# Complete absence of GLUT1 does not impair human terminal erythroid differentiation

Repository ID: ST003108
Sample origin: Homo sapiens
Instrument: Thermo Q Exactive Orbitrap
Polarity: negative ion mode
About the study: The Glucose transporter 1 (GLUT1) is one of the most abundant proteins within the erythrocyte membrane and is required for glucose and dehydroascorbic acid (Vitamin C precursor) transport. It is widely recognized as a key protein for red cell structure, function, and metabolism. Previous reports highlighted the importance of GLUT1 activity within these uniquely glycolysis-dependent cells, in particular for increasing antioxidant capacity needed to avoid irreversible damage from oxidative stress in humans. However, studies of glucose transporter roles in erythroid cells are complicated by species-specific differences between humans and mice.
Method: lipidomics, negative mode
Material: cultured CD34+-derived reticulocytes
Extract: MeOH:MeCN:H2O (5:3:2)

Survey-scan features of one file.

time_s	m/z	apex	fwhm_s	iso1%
132	210.1130	1.3e4	7	-
132	133.0395	1.2e4	7	-
132	236.1049	1.2e4	2	-
132	164.0707	1.1e4	3	-
133	621.3046	4.4e4	3	-
133	941.4560	2.6e4	2	61
133	597.3050	9.4e4	4	28
133	553.3171	9.1e4	3	-
133	166.0395	4.3e4	3	-
133	713.3526	4.2e4	2	39
133	460.2449	3.7e4	10	-
133	150.0080	2.9e4	2	-
133	771.4329	2.2e4	2	-
133	303.1999	1.5e4	2	-
133	201.1490	1.2e4	8	-
133	557.2886	1.5e5	5	30
133	522.2833	4.1e4	4	-
133	234.1497	3.9e4	2	-
133	483.2731	3.8e4	2	-
133	373.0452	3.6e4	6	-
133	167.0368	3.2e4	2	-
133	323.2593	2.1e4	17	-
133	151.0054	2.0e4	2	-
133	1028.1575	1.6e4	11	-
133	425.3278	1.6e4	3	-
134	524.2783	1.6e5	4	31
134	638.3314	1.4e5	2	38
134	683.3228	5.9e4	2	38
134	639.2633	3.8e4	2	42
134	291.1965	3.3e4	2	-
134	309.2436	1.5e4	9	-
134	509.3270	5.3e4	2	-
134	619.3493	5.2e4	8	-
134	182.0087	1.9e4	25	-
134	378.2666	1.6e4	6	-
135	476.2783	1.2e5	5	24
135	630.3416	7.6e4	2	44
135	768.4479	6.5e4	2	40
135	409.2361	4.7e4	3	-
135	582.2807	4.3e4	2	-
